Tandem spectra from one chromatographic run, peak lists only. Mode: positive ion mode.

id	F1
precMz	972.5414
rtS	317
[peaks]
334.1772: 1000 / 335.1800: 202 / 346.1753: 596 / 360.1917: 583 / 361.1949: 161
397.2443: 163 / 445.2445: 853 / 446.2487: 231 / 457.2450: 140 / 516.2826: 295
542.2956: 467 / 624.3742: 349 / 756.4297: 184 / 841.4814: 208

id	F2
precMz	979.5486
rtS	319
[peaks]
199.1080: 172 / 334.1765: 1000 / 335.1799: 199 / 346.1768: 551 / 360.1919: 409
397.2452: 179 / 445.2449: 856 / 446.2479: 217 / 516.2815: 234 / 539.3181: 136
542.2968: 354 / 638.3871: 356 / 639.3922: 137 / 841.4830: 187

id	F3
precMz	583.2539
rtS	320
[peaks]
267.1017: 73 / 295.0955: 76 / 363.1580: 180 / 391.1540: 203 / 409.1647: 229
459.2169: 128 / 463.1751: 104 / 477.2270: 169 / 487.2114: 344 / 488.2128: 113
505.2227: 1000 / 506.2259: 392 / 507.2276: 77 / 523.2336: 194

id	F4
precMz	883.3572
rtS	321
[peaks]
123.0416: 56 / 123.0777: 43 / 153.0540: 38 / 181.0833: 32 / 209.0782: 40
237.1073: 38 / 281.0970: 63 / 367.1353: 63 / 453.1708: 97 / 539.2106: 105
625.2461: 79 / 711.2847: 48 / 797.3169: 42 / 883.3566: 1000

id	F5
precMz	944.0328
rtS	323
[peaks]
199.1071: 118 / 277.1544: 1000 / 278.1580: 162 / 346.1758: 390 / 360.1915: 227
397.2454: 107 / 445.2441: 556 / 446.2472: 156 / 459.2613: 103 / 539.3203: 101
542.2983: 207 / 624.3713: 297 / 625.3717: 94 / 841.4794: 124

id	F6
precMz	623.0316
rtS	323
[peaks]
125.9886: 59 / 331.9549: 99 / 351.9629: 82 / 353.9580: 65 / 393.9682: 155
413.9769: 116 / 415.9721: 119 / 455.9877: 178 / 475.9915: 184 / 477.9896: 343
540.0067: 812 / 541.0067: 110 / 558.0172: 325 / 623.0316: 1000

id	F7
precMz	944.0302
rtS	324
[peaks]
123.0416: 161 / 181.0850: 101 / 277.1546: 1000 / 278.1576: 181 / 346.1783: 353
347.1803: 106 / 360.1917: 220 / 445.2423: 437 / 446.2484: 108 / 459.2605: 122
539.3159: 110 / 542.2958: 204 / 624.3699: 279 / 841.4747: 125

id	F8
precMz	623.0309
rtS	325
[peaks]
123.0406: 69 / 123.0809: 79 / 331.9537: 110 / 351.9628: 66 / 393.9724: 173
413.9768: 102 / 415.9732: 81 / 455.9872: 154 / 475.9937: 196 / 477.9901: 251
540.0079: 771 / 541.0065: 112 / 558.0178: 195 / 623.0311: 1000

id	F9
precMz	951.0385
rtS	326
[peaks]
155.0692: 364 / 199.1076: 125 / 241.1074: 127 / 277.1549: 1000 / 278.1588: 174
346.1760: 411 / 360.1919: 171 / 445.2432: 560 / 446.2473: 158 / 459.2588: 96
539.3174: 92 / 542.2957: 142 / 638.3874: 375 / 841.4824: 126

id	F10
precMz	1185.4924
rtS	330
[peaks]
97.0631: 9 / 123.0773: 13 / 155.0689: 22 / 156.0727: 11 / 281.1037: 11
367.1379: 17 / 453.1701: 17 / 539.2076: 27 / 625.2470: 16 / 626.2541: 12
711.2838: 11 / 841.3408: 13 / 1183.4840: 84 / 1185.4939: 1000

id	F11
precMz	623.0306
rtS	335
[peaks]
123.0416: 71 / 289.9388: 55 / 331.9511: 87 / 351.9612: 84 / 393.9678: 182
413.9799: 97 / 415.9725: 141 / 455.9907: 138 / 475.9938: 192 / 477.9908: 273
540.0065: 853 / 541.0029: 83 / 558.0190: 243 / 623.0332: 1000

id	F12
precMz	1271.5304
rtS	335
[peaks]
155.0703: 23 / 241.1074: 14 / 281.0985: 10 / 367.1357: 13 / 539.1994: 18
669.2743: 11 / 711.2847: 20 / 712.2738: 9 / 755.3104: 10 / 841.3345: 21
1013.4274: 10 / 1269.5142: 130 / 1269.6316: 9 / 1271.5297: 1000

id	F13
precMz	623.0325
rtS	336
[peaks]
123.0399: 81 / 331.9493: 79 / 333.9496: 62 / 351.9630: 75 / 393.9701: 151
413.9734: 79 / 415.9671: 118 / 455.9859: 174 / 475.9971: 132 / 477.9886: 339
540.0059: 889 / 541.0007: 85 / 558.0110: 229 / 623.0313: 1000

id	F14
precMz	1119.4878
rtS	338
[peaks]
69.0332: 45 / 155.0697: 1000 / 156.0728: 93 / 173.0806: 48 / 241.1068: 370
242.1103: 48 / 259.1180: 77 / 327.1438: 242 / 328.1472: 43 / 345.1538: 81
413.1813: 97 / 431.1913: 46 / 499.2177: 44 / 517.2285: 21

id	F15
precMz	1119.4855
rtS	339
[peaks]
69.0333: 63 / 155.0699: 1000 / 156.0727: 99 / 173.0801: 33 / 241.1080: 354
242.1102: 50 / 259.1170: 61 / 327.1443: 239 / 328.1479: 46 / 345.1557: 77
413.1806: 81 / 414.1857: 24 / 431.1930: 40 / 499.2185: 24

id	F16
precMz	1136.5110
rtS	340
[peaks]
155.0702: 1000 / 156.0724: 76 / 241.1067: 357 / 259.1185: 81 / 327.1463: 251
413.1768: 101 / 431.1902: 82 / 453.1710: 104 / 539.2111: 79 / 625.2531: 156
711.2868: 156 / 797.3135: 74 / 883.3493: 94 / 969.3967: 84

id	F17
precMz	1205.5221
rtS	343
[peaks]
69.0336: 46 / 155.0699: 1000 / 156.0731: 100 / 173.0803: 42 / 241.1069: 372
242.1098: 48 / 259.1175: 75 / 327.1445: 280 / 328.1465: 44 / 345.1547: 84
413.1807: 119 / 431.1919: 48 / 499.2180: 54 / 585.2571: 28

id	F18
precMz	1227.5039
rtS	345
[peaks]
123.0805: 13 / 155.0681: 15 / 367.1377: 26 / 453.1701: 27 / 539.2172: 25
625.2460: 23 / 711.2782: 25 / 712.2892: 11 / 797.3174: 27 / 883.3636: 18
895.4871: 16 / 969.4028: 12 / 1141.4651: 12 / 1227.5051: 1000

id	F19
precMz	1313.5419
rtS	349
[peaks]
155.0710: 12 / 241.1097: 12 / 281.0944: 9 / 367.1347: 21 / 453.1684: 18
539.2087: 24 / 625.2526: 21 / 711.2914: 14 / 712.2875: 16 / 797.3240: 25
884.3552: 9 / 969.4042: 11 / 970.3959: 13 / 1313.5408: 1000

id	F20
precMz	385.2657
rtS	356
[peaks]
81.0694: 71 / 97.0643: 54 / 109.0646: 644 / 110.0679: 65 / 123.0408: 69
123.0797: 76 / 125.0590: 203 / 135.0422: 61 / 137.0583: 150 / 153.0543: 551
171.0654: 89 / 181.0489: 1000 / 182.0515: 128 / 255.1207: 69

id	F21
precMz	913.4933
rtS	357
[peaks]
123.0411: 35 / 123.0800: 41 / 179.0667: 30 / 181.0841: 36 / 183.0645: 34
209.0768: 34 / 211.0933: 28 / 453.2140: 31 / 481.2940: 40 / 769.4117: 48
895.4814: 99 / 896.4790: 48 / 911.4889: 28 / 913.4949: 1000

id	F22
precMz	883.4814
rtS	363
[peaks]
123.0405: 16 / 137.0556: 21 / 183.0626: 11 / 195.1003: 9 / 209.0791: 9
255.1218: 15 / 369.1855: 10 / 408.2883: 13 / 443.2403: 12 / 539.3132: 12
739.4064: 41 / 740.4039: 23 / 821.4724: 10 / 883.4824: 1000

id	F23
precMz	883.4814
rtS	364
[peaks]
137.0550: 181 / 181.0802: 130 / 195.1005: 164 / 209.0838: 90 / 255.1174: 105
267.1196: 136 / 295.1542: 107 / 369.1912: 131 / 408.2942: 177 / 455.2267: 94
471.2191: 150 / 483.2625: 98 / 739.4044: 108 / 883.4846: 1000

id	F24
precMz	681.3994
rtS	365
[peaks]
137.0575: 89 / 181.0841: 114 / 337.0245: 110 / 393.0864: 245 / 394.0935: 95
421.2518: 122 / 525.1795: 279 / 526.1846: 126 / 581.2437: 1000 / 582.2456: 526
583.2451: 142 / 637.3072: 667 / 638.3085: 331 / 639.3093: 93

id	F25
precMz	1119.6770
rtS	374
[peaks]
137.0950: 159 / 177.1628: 165 / 195.1742: 217 / 217.1597: 124 / 223.1689: 251
243.1019: 103 / 245.1173: 151 / 289.2163: 106 / 307.2266: 1000 / 308.2299: 205
535.3416: 94 / 549.3217: 85 / 553.3522: 280 / 554.3559: 105

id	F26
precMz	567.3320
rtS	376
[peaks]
109.1006: 935 / 123.1165: 524 / 135.1157: 505 / 137.0963: 1000 / 153.1254: 514
177.1628: 479 / 181.0835: 662 / 236.1291: 712 / 261.1119: 997 / 264.1231: 762
281.1357: 635 / 292.1919: 827 / 295.1488: 467 / 407.2416: 647

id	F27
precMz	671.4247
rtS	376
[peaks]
123.0399: 156 / 137.0571: 109 / 181.0831: 141 / 237.1083: 85 / 255.1179: 84
313.1606: 83 / 329.1553: 120 / 360.2140: 732 / 361.2161: 148 / 369.1872: 85
407.2396: 711 / 408.2440: 185 / 450.2669: 109 / 671.4251: 1000

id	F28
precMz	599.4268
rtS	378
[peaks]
123.0406: 280 / 181.0828: 182 / 230.1177: 413 / 276.1235: 473 / 294.1382: 183
295.1500: 193 / 302.1011: 385 / 322.1281: 348 / 329.1578: 230 / 341.1583: 200
428.2379: 184 / 546.3046: 1000 / 547.3088: 231 / 548.3198: 177

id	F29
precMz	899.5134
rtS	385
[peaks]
123.0421: 16 / 137.0575: 9 / 209.0797: 10 / 267.1221: 11 / 443.2260: 9
459.2170: 9 / 499.2491: 12 / 535.3276: 17 / 536.3356: 9 / 755.4390: 37
756.4395: 21 / 837.5061: 14 / 897.4962: 55 / 899.5128: 1000

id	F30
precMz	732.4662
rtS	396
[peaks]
676.4033: 48 / 677.4096: 13 / 730.4501: 73 / 732.4661: 1000

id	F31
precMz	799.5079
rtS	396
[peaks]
123.0397: 62 / 137.0578: 66 / 184.0743: 197 / 209.0779: 64 / 237.1110: 64
255.1199: 50 / 267.1215: 49 / 407.2402: 433 / 408.2421: 52 / 488.2975: 349
489.3014: 73 / 578.3560: 46 / 663.4075: 95 / 799.5091: 1000

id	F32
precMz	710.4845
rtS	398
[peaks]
284.1281: 850 / 286.1433: 444 / 302.1390: 726 / 312.1231: 322 / 314.1392: 215
330.1335: 1000 / 348.1453: 672 / 358.1274: 279 / 358.2025: 226 / 374.1246: 227
376.1392: 846 / 386.1976: 545 / 394.1502: 317 / 404.2079: 296

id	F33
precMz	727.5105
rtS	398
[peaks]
123.0410: 281 / 255.1211: 192 / 279.1562: 201 / 284.1279: 344 / 302.1354: 264
330.1350: 338 / 348.1461: 242 / 369.1851: 193 / 376.1410: 255 / 385.1864: 192
386.1947: 335 / 674.3897: 1000 / 675.3939: 301 / 676.4014: 502

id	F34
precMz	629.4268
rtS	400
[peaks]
123.0418: 334 / 137.0560: 294 / 175.0763: 279 / 193.0838: 290 / 203.0700: 419
221.0795: 282 / 249.1478: 294 / 255.1207: 242 / 277.1432: 1000 / 305.1389: 426
323.1496: 238 / 329.1589: 337 / 351.2155: 225 / 379.2092: 225

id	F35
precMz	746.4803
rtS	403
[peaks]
123.0409: 17 / 137.0562: 17 / 181.0824: 17 / 195.0999: 21 / 688.4016: 40
690.4171: 48 / 691.4181: 18 / 744.4658: 732 / 746.4813: 1000

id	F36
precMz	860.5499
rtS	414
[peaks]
181.0831: 5 / 804.4852: 24 / 805.4927: 10 / 858.5339: 71 / 860.5496: 1000

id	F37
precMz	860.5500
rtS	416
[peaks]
802.4749: 5 / 804.4891: 28 / 805.4915: 10 / 858.5358: 129 / 860.5506: 1000

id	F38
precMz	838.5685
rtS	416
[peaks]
338.1383: 236 / 356.1489: 346 / 374.1598: 248 / 384.1443: 555 / 402.1561: 1000
403.1599: 180 / 420.1667: 360 / 430.1489: 221 / 448.1619: 446 / 458.2174: 541
459.2219: 162 / 476.2304: 151 / 504.2244: 219 / 514.2800: 352

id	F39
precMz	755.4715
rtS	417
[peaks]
123.0425: 80 / 184.0729: 865 / 195.0971: 82 / 209.0780: 86 / 223.0935: 68
237.1091: 93 / 319.0826: 102 / 321.0949: 67 / 357.1321: 80 / 369.1875: 83
375.1431: 118 / 397.1854: 67 / 753.4543: 81 / 755.4703: 1000

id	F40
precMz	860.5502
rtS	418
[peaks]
123.0410: 15 / 137.0576: 18 / 209.0799: 14 / 415.1754: 50 / 471.2375: 47
527.3021: 45 / 802.4744: 21 / 804.4863: 29 / 805.4933: 16 / 858.5345: 633
860.5498: 1000

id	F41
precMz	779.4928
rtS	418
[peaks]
137.0580: 12 / 181.0846: 9 / 184.0723: 18 / 195.1007: 10 / 197.0797: 10
237.1117: 8 / 255.1194: 10 / 403.1980: 7 / 721.4144: 15 / 723.4299: 41
724.4349: 15 / 725.4417: 7 / 777.4763: 279 / 779.4929: 1000

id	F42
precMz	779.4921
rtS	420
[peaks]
184.0734: 47 / 721.4137: 57 / 723.4255: 30 / 777.4764: 976 / 779.4905: 1000

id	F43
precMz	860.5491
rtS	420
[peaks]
123.0411: 52 / 137.0563: 65 / 195.1011: 52 / 197.0769: 54 / 209.0795: 59
237.1127: 45 / 253.1049: 40 / 267.1206: 35 / 415.1779: 39 / 443.2268: 44
471.2365: 37 / 527.3035: 32 / 858.5384: 143 / 860.5520: 1000

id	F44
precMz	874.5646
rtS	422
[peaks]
123.0416: 22 / 137.0554: 16 / 197.0804: 20 / 209.0785: 18 / 816.4858: 17
818.4981: 29 / 872.5500: 740 / 874.5645: 1000

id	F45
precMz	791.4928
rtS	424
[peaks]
123.0416: 7 / 137.0560: 8 / 197.0793: 6 / 255.1202: 7 / 267.1201: 6
279.1559: 5 / 661.3484: 7 / 735.4299: 39 / 736.4304: 18 / 791.4921: 1000

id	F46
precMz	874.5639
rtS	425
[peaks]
123.0416: 116 / 123.0798: 52 / 137.0561: 70 / 181.0840: 64 / 197.0786: 56
223.0944: 55 / 267.1200: 46 / 311.1422: 46 / 369.1873: 59 / 455.2307: 52
605.3922: 67 / 791.4852: 46 / 872.5496: 1000 / 874.5655: 631

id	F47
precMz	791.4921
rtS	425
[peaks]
661.3558: 6 / 735.4295: 48 / 736.4330: 21 / 737.4357: 5 / 791.4921: 1000

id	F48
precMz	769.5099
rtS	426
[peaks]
269.0822: 271 / 287.0906: 265 / 305.1010: 179 / 315.0864: 584 / 333.0968: 1000
343.1531: 222 / 351.1068: 618 / 361.0919: 240 / 371.1481: 263 / 379.1037: 611
389.1590: 734 / 435.1670: 252 / 445.2222: 624 / 463.2331: 176

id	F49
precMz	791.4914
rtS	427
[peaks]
123.0404: 10 / 137.0557: 6 / 329.1581: 6 / 661.3581: 10 / 735.4310: 45
736.4335: 16 / 788.5213: 11 / 789.5283: 7 / 791.4913: 1000

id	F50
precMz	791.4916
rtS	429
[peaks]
123.0406: 7 / 181.0820: 6 / 195.0997: 5 / 197.0792: 5 / 211.0929: 6
237.1074: 5 / 661.3550: 11 / 735.4276: 47 / 736.4312: 15 / 791.4913: 1000

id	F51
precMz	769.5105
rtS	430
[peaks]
123.0405: 209 / 137.0571: 183 / 237.1103: 183 / 241.0841: 284 / 269.0811: 1000
287.0883: 185 / 315.1604: 292 / 343.1527: 494 / 371.1504: 311 / 417.2268: 621
445.2223: 228 / 519.2945: 268 / 766.5194: 198 / 767.4720: 445

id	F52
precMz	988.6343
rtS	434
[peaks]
197.0758: 5 / 209.0816: 5 / 211.0939: 6 / 251.1259: 5 / 932.5751: 15
933.5714: 10 / 986.6153: 82 / 988.6340: 1000

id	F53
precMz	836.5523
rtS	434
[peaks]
123.0413: 128 / 181.0850: 66 / 195.0981: 71 / 197.0786: 94 / 209.0784: 81
255.1212: 101 / 269.1401: 74 / 329.1567: 66 / 415.1948: 67 / 477.2334: 66
688.4085: 396 / 689.4090: 194 / 734.4892: 71 / 836.5535: 1000

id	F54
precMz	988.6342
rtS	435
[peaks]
123.0417: 8 / 209.0786: 5 / 255.1218: 5 / 932.5717: 10 / 933.5805: 7
986.6175: 114 / 988.6342: 1000

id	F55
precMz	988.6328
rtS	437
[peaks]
123.0401: 33 / 137.0564: 11 / 181.0853: 15 / 209.0783: 14 / 237.1093: 20
251.1255: 10 / 253.1037: 14 / 499.2504: 12 / 655.4962: 15 / 930.5547: 11
932.5695: 18 / 986.6221: 480 / 988.6328: 1000

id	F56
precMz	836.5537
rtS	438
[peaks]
123.0413: 270 / 137.0591: 151 / 179.0677: 94 / 181.0846: 110 / 197.0771: 140
209.0795: 156 / 223.0988: 104 / 255.1182: 129 / 329.1591: 139 / 486.2859: 93
586.3359: 145 / 688.4082: 253 / 689.4024: 101 / 836.5524: 1000

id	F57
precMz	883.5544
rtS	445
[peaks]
122.0965: 20 / 123.0416: 17 / 137.0567: 23 / 181.0830: 19 / 197.0801: 17
209.0775: 15 / 211.0949: 13 / 223.0911: 11 / 237.1147: 15 / 267.1202: 13
379.1750: 13 / 827.4845: 21 / 881.5436: 16 / 883.5544: 1000

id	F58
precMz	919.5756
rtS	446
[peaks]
123.0402: 7 / 137.0569: 7 / 863.5146: 24 / 864.5159: 15 / 919.5762: 1000

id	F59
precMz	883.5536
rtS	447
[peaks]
123.0400: 39 / 137.0563: 28 / 209.0779: 27 / 223.0969: 22 / 235.1278: 19
251.1246: 21 / 255.1159: 21 / 283.1163: 18 / 443.2322: 18 / 469.2463: 19
471.2218: 19 / 827.4960: 21 / 881.5528: 18 / 883.5541: 1000

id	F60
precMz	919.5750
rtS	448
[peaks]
123.0415: 6 / 195.0980: 6 / 255.1197: 6 / 279.1565: 5 / 863.5112: 24
864.5174: 12 / 916.6113: 8 / 917.6138: 6 / 919.5746: 1000

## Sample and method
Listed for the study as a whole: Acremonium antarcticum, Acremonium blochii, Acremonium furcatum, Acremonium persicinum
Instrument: impact HD
Preparation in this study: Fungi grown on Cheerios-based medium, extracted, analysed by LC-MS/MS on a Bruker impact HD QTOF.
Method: LC-MS/MS, Bruker impact HD
Medium: Cheerios-based medium
Project: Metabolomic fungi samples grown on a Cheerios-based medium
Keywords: Metabolomic, fungi, Microbes, Cheerios
